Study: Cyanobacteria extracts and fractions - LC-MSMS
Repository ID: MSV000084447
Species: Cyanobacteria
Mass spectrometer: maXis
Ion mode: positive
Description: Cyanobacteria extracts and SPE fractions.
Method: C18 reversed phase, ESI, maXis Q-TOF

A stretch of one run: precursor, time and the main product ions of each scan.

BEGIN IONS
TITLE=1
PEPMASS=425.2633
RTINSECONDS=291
109.0749 100
119.0603 21
135.0572 29
145.0783 18
147.0579 15
157.0807 14
159.0605 32
161.0743 16
227.1278 21
327.1577 25
365.1421 15
381.1934 16
401.1620 22
419.1727 44
END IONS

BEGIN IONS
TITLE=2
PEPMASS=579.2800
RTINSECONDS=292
115.0104 13
148.9987 8
212.9673 7
230.9759 27
231.9810 7
248.9902 17
265.1691 7
321.2321 7
341.0383 10
353.2566 100
354.2623 19
395.2664 6
577.3939 17
579.2849 19
END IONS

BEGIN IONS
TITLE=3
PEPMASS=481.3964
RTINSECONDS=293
70.0340 5
95.0574 4
112.0497 4
116.0451 46
158.0597 21
159.0633 3
404.3099 17
405.3138 4
419.1725 4
422.3212 34
423.3241 10
437.1800 3
479.1775 4
481.3966 100
END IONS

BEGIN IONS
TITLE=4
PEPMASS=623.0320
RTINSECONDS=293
206.1004 6
289.9315 5
331.9446 9
351.9513 6
393.9637 16
413.9716 10
415.9672 11
455.9832 13
475.9893 16
477.9856 30
540.0046 78
541.0056 9
558.0155 25
623.0321 100
END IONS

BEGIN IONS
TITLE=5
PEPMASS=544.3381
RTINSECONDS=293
86.0674 5
104.0805 20
109.0766 2
124.9744 6
184.0544 100
185.0578 6
258.0961 1
361.2653 1
437.1834 2
460.2043 1
479.1773 3
526.3300 2
542.3812 1
544.3365 15
END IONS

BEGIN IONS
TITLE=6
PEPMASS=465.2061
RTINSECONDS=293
104.0804 33
124.9774 12
184.0551 34
365.1369 13
383.1494 38
401.1591 26
419.1706 100
420.1759 16
435.1421 25
437.1843 73
438.1862 20
440.1555 11
444.3913 13
462.4030 14
END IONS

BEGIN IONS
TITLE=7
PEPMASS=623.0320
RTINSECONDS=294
289.9319 4
331.9448 11
351.9528 8
393.9631 19
413.9715 13
415.9678 11
455.9832 16
457.9778 6
475.9907 20
477.9858 30
540.0040 83
541.0059 10
558.0153 28
623.0322 100
END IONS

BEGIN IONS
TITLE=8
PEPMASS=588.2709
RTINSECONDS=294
112.0498 32
125.0716 8
139.0887 19
152.0853 6
156.1172 12
168.1183 6
175.0920 7
193.1043 7
194.1005 6
212.1478 100
213.1513 14
224.1852 17
280.2148 17
330.2328 7
END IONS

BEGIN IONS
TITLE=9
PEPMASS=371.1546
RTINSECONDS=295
84.9980 7
91.0260 9
92.0312 4
105.0426 9
107.0251 6
107.0588 5
109.0390 8
136.0390 88
141.0454 5
148.0395 8
149.0424 5
157.0801 4
346.2036 4
371.1552 100
END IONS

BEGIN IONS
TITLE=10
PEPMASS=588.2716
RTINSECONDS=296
112.0499 43
121.0766 7
125.0716 12
139.0887 24
152.0854 7
156.1171 17
168.1179 8
175.0924 10
193.1046 7
212.1478 100
213.1503 13
224.1859 20
280.2152 17
330.2327 7
END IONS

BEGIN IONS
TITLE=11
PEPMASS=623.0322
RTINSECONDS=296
289.9313 4
331.9433 8
351.9511 6
393.9633 16
413.9711 10
415.9670 8
455.9838 12
457.9788 5
475.9893 17
477.9849 26
540.0046 74
541.0074 9
558.0152 23
623.0318 100
END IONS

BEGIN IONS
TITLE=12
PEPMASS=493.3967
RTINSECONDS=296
124.9753 6
130.0624 14
172.0770 9
184.0544 100
185.0580 5
236.1344 10
239.2224 10
313.2633 21
314.2677 5
419.1714 14
434.3210 14
435.3266 5
437.1823 9
493.3964 25
END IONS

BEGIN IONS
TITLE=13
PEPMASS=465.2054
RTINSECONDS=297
116.0446 19
175.0911 15
365.1397 18
381.1100 16
383.1495 35
392.3121 21
401.1621 38
410.3175 34
417.1289 15
419.1720 100
420.1734 25
435.1447 36
437.1845 65
438.1851 19
END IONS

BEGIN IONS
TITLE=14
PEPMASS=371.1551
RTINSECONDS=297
79.0232 13
91.0265 18
95.0208 12
105.0435 44
107.0219 15
107.0584 18
109.0383 41
128.0376 13
135.0571 21
136.0385 54
153.0683 15
155.0623 21
164.0622 11
371.1541 100
END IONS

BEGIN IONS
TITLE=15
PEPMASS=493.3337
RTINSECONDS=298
85.0726 7
95.0579 17
109.0756 10
123.0932 7
184.0546 31
239.2222 51
240.2266 10
257.2339 10
313.2633 100
314.2661 23
331.2757 8
419.1714 21
421.1731 8
437.1823 9
END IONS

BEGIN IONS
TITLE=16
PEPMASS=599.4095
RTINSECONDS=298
121.0764 21
145.0783 18
151.0535 18
157.0802 23
165.0706 43
167.0860 23
171.0971 20
183.0978 17
197.1142 19
221.1369 61
233.1384 39
507.3438 87
508.3485 33
599.4089 100
END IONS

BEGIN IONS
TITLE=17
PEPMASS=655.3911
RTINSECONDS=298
91.0104 4
95.0575 6
109.0761 4
145.0268 6
163.0393 7
221.2107 4
239.2225 61
240.2255 11
257.2343 8
313.2632 100
314.2667 22
331.2746 15
336.2406 5
655.3989 4
END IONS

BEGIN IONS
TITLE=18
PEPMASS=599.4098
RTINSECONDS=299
121.0757 25
145.0785 27
151.0529 20
157.0804 28
165.0701 49
167.0864 21
171.0964 23
197.1146 22
203.1264 19
221.1373 58
233.1381 47
507.3454 79
508.3464 34
599.4094 100
END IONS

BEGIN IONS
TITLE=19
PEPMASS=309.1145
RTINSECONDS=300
79.0239 26
91.0260 62
103.0274 100
105.0435 31
115.0291 35
117.0444 64
128.0384 85
129.0452 78
131.0618 28
141.0471 44
142.0544 33
143.0628 60
153.0480 26
165.0497 52
END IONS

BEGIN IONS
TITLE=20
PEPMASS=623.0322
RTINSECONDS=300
331.9445 9
351.9513 6
393.9648 18
413.9698 11
415.9671 11
455.9838 15
457.9778 5
475.9896 16
477.9849 31
540.0040 79
541.0074 9
558.0154 26
621.4198 6
623.0315 100
END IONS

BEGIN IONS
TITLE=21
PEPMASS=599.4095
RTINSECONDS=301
121.0762 20
143.0634 18
145.0788 24
151.0533 18
157.0796 25
165.0706 42
171.0968 21
203.1248 23
207.1201 17
221.1372 57
233.1386 42
507.3449 64
508.3490 26
599.4095 100
END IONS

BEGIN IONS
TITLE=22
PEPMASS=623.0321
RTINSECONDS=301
289.9304 5
331.9451 9
351.9514 7
393.9641 16
413.9730 9
415.9678 10
455.9831 16
475.9900 17
477.9861 31
540.0042 83
541.0068 10
558.0154 26
621.4175 9
623.0323 100
END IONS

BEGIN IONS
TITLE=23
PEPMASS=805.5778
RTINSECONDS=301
116.0451 2
380.3094 2
398.3207 5
399.3261 1
420.3038 22
421.3069 6
457.3957 100
458.3998 30
459.4024 5
479.3783 4
480.3807 1
END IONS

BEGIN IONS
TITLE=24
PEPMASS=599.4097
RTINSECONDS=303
121.0761 28
145.0781 27
151.0532 27
157.0803 22
159.0958 20
165.0707 43
183.0967 21
197.1143 25
207.1210 21
221.1379 44
233.1384 46
507.3444 76
508.3495 25
599.4092 100
END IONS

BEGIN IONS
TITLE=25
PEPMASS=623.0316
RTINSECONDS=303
331.9449 10
351.9507 6
353.9478 4
393.9647 21
413.9702 10
415.9667 11
455.9842 17
457.9807 5
475.9892 18
477.9852 32
540.0049 87
541.0063 9
558.0168 27
623.0323 100
END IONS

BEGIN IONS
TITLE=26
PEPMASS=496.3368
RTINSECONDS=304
86.0676 4
104.0802 23
105.0831 1
124.9753 6
166.0420 1
184.0544 100
185.0573 7
258.0970 2
313.2633 5
314.2680 1
478.3261 5
479.3292 1
496.3364 14
END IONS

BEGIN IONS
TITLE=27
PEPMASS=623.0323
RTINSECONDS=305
331.9440 8
351.9503 5
393.9635 17
413.9707 10
415.9676 9
455.9830 14
475.9891 15
477.9854 29
540.0052 75
541.0063 8
558.0159 25
621.2614 11
621.4186 23
623.0322 100
END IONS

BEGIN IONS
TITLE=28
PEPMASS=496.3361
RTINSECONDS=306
86.0680 6
104.0805 27
124.9751 9
184.0546 100
185.0582 5
313.2632 4
365.1368 5
383.1501 4
401.1612 13
419.1701 15
420.1778 4
437.1827 4
478.3271 4
496.3336 14
END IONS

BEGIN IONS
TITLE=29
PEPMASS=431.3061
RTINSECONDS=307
106.0233 43
116.0091 19
145.0386 100
146.0415 7
163.0505 19
233.2109 12
251.2226 19
280.2512 38
281.2549 8
298.2620 12
326.2592 10
395.2850 10
413.2957 8
429.2542 12
END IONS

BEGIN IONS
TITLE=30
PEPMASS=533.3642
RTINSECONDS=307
238.1044 1
322.2057 1
334.2637 1
382.2284 1
401.1596 1
419.1706 1
518.3189 1
531.3632 2
533.3638 100
END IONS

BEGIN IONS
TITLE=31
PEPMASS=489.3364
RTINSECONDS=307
365.1376 25
366.1410 6
383.1494 30
384.1538 5
401.1609 68
402.1635 15
403.1634 5
419.1711 82
420.1747 15
421.1729 8
437.1830 26
438.1875 4
487.3355 3
489.3365 100
END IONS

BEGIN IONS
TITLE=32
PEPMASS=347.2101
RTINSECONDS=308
105.0436 6
107.0593 5
109.0751 4
121.0811 5
131.0610 7
142.0535 4
143.0633 6
145.0793 10
212.0547 5
240.2510 7
251.1130 6
305.1609 18
306.1616 6
347.2093 100
END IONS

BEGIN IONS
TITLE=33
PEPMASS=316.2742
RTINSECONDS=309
88.0468 29
91.0266 20
105.0434 28
106.0601 100
119.0606 25
131.0610 20
133.0776 19
145.0790 23
157.0797 15
159.0967 20
161.0751 18
173.0759 15
255.2174 46
298.2633 34
END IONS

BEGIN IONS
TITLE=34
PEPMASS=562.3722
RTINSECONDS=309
86.0677 2
104.0803 59
105.0836 5
132.0783 19
133.0801 1
252.1286 1
461.1749 1
559.3870 1
562.3727 100
END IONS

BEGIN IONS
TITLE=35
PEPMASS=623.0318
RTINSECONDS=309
331.9441 7
351.9521 6
353.9474 4
393.9637 14
413.9713 10
415.9667 10
455.9831 13
475.9900 15
477.9858 29
540.0045 78
541.0079 9
558.0147 26
621.4193 11
623.0321 100
END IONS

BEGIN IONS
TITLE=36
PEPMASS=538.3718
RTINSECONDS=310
72.9973 1
86.0674 2
104.0801 68
105.0835 4
132.0784 21
133.0812 2
252.1292 1
536.3326 7
538.3714 100
END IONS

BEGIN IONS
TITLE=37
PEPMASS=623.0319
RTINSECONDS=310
289.9309 5
331.9442 9
351.9517 5
393.9646 17
413.9696 11
415.9667 10
455.9830 14
475.9893 17
477.9844 28
540.0042 79
541.0076 9
558.0148 26
621.4183 9
623.0319 100
END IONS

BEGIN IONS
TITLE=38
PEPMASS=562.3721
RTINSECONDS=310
104.0795 43
105.0429 7
105.0832 6
109.0745 5
132.0789 12
184.0567 6
240.9792 7
324.0615 6
423.1806 4
501.2829 5
559.3796 13
560.3636 5
560.4266 3
562.3729 100
END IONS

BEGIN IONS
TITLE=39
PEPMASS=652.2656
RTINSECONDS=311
246.1680 8
302.1997 31
330.1948 36
331.1996 8
347.2115 16
362.2224 68
363.2245 17
390.2182 99
391.2218 25
448.2629 20
590.2444 11
592.2439 12
650.2675 100
652.2654 88
END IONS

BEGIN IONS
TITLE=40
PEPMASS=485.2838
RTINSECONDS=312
91.0258 3
134.0739 6
155.0102 6
237.0940 4
244.1164 44
245.1190 5
327.1581 30
328.1606 5
387.1816 100
388.1846 14
395.2062 4
413.2164 4
453.2561 10
485.2835 14
END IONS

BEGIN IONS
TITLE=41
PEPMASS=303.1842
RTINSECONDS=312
91.0260 4
93.0418 7
105.0433 5
117.0447 4
131.0623 4
139.0522 10
145.0790 5
154.0770 5
159.0955 3
167.0499 30
181.0667 9
182.0748 100
183.0788 9
303.1835 5
END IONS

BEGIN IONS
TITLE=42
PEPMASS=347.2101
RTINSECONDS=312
91.0260 29
105.0436 29
107.0587 27
119.0607 100
131.0624 31
133.0779 44
145.0784 34
147.0941 38
157.0806 27
159.0961 72
169.0812 25
197.1146 25
211.1304 41
347.2098 99
END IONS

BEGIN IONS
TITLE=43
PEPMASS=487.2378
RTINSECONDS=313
104.0807 16
134.0729 11
177.0680 13
184.0545 11
244.1157 53
245.1205 14
327.1581 31
387.1822 100
388.1853 27
395.2069 14
484.2996 51
484.3683 9
484.4126 13
485.3028 37
END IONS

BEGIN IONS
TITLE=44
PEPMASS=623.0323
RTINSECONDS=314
289.9304 6
331.9428 9
351.9518 5
393.9639 16
413.9695 10
415.9662 10
455.9836 16
457.9778 5
475.9906 17
477.9866 30
540.0035 75
541.0076 9
558.0148 24
623.0322 100
END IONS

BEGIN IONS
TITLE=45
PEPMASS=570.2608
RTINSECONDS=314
112.0499 100
121.0771 7
125.0717 18
135.0582 10
139.0886 9
142.0998 13
149.0748 8
156.1171 21
175.0931 18
184.0557 11
193.1031 10
194.0979 10
280.2154 21
567.3494 9
END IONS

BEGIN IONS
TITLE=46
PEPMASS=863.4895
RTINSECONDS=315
308.1868 20
393.2798 13
415.2107 34
416.2146 8
421.2751 41
422.2787 11
443.2068 25
540.2613 12
722.4080 8
750.4040 20
751.4072 9
835.4946 22
836.4976 11
863.4897 100
END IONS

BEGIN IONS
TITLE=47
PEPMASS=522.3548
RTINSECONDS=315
86.0667 5
104.0802 20
124.9749 6
144.0794 4
184.0545 100
185.0568 7
236.1341 35
237.1371 4
258.0982 3
339.2810 4
433.1898 6
451.1990 5
474.2155 3
504.3629 6
END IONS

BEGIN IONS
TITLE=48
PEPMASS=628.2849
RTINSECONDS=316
112.0498 69
125.0716 16
139.0887 14
143.0480 19
156.1171 20
175.0922 22
193.1043 16
194.1004 14
224.1853 100
225.1883 13
280.2151 52
330.2331 26
348.2444 21
625.3928 23
END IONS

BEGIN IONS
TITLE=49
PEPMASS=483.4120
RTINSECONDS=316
70.0339 3
104.0799 4
112.0496 4
116.0451 36
117.0481 2
158.0599 19
159.0638 2
184.0542 4
406.3256 17
407.3292 5
424.3364 33
425.3398 11
426.3411 2
483.4118 100
END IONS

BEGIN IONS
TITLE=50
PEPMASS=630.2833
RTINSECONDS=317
112.0499 91
125.0716 19
139.0894 20
143.0478 17
156.1171 25
175.0918 25
193.1037 18
212.1479 19
224.1847 100
225.1887 18
280.2143 63
330.2331 27
348.2447 18
627.3974 19
END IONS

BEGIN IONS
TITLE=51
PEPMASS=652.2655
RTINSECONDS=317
302.1990 40
330.1940 33
362.2225 77
363.2252 18
368.1911 14
390.2181 100
391.2256 32
448.2615 20
518.3376 17
536.3486 22
546.3345 20
564.3452 20
650.2667 95
652.2647 92
END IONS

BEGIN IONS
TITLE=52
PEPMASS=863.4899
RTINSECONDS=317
308.1857 30
393.2795 13
398.2595 22
415.2106 45
416.2129 11
421.2772 59
422.2807 11
443.2066 25
458.2833 27
750.4071 18
751.4086 13
835.4954 25
836.4954 12
863.4888 100
END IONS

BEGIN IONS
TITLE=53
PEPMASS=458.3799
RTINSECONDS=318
116.0448 4
144.0792 2
158.0601 2
379.1538 4
397.1646 4
398.2596 32
398.3188 2
399.2636 10
415.1761 7
433.1881 17
434.1913 2
451.1992 12
452.2003 2
458.3796 100
END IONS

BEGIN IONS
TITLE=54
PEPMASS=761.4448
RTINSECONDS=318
134.0732 5
135.0573 23
136.0612 3
268.1567 34
269.1599 6
296.1532 100
297.1571 22
298.1583 2
338.2341 6
409.2426 98
410.2452 29
411.2481 4
633.4006 5
634.4046 3
END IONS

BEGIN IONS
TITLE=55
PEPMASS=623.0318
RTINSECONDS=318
289.9312 5
331.9452 7
351.9518 6
393.9638 14
413.9702 10
415.9683 9
455.9827 12
457.9808 5
475.9908 13
477.9852 27
540.0045 75
541.0070 10
558.0148 25
623.0331 100
END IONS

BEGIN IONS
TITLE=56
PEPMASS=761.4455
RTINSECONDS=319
134.0729 6
135.0573 26
136.0602 3
268.1567 37
269.1591 7
296.1531 100
297.1570 23
298.1582 3
338.2347 6
409.2423 78
410.2448 25
411.2504 3
433.1864 4
633.4037 6
END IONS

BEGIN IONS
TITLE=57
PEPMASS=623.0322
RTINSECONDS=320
289.9317 4
331.9437 9
351.9519 6
393.9644 15
413.9717 10
415.9671 12
455.9825 17
475.9904 16
477.9863 31
540.0046 77
541.0079 9
558.0151 25
588.1342 7
623.0319 100
END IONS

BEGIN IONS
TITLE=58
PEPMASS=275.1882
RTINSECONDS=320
105.0418 10
107.0590 10
111.0546 14
119.0608 11
123.0563 12
131.0612 13
135.0569 23
135.0931 10
143.0637 11
145.0793 12
159.0960 11
171.0974 12
191.1255 100
192.1306 13
END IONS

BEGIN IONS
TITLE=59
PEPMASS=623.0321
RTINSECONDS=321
289.9314 4
331.9444 8
351.9512 6
393.9640 16
413.9707 9
415.9682 11
455.9830 16
457.9799 5
475.9899 18
477.9855 30
540.0043 80
541.0059 10
558.0157 26
623.0317 100
END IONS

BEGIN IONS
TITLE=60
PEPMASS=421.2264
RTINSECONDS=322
88.9865 4
107.0584 17
143.0388 6
146.9590 17
171.0367 12
188.0343 100
202.0823 4
207.0170 10
221.0382 10
321.1332 19
379.1561 7
397.1660 10
415.1771 17
421.2268 32
END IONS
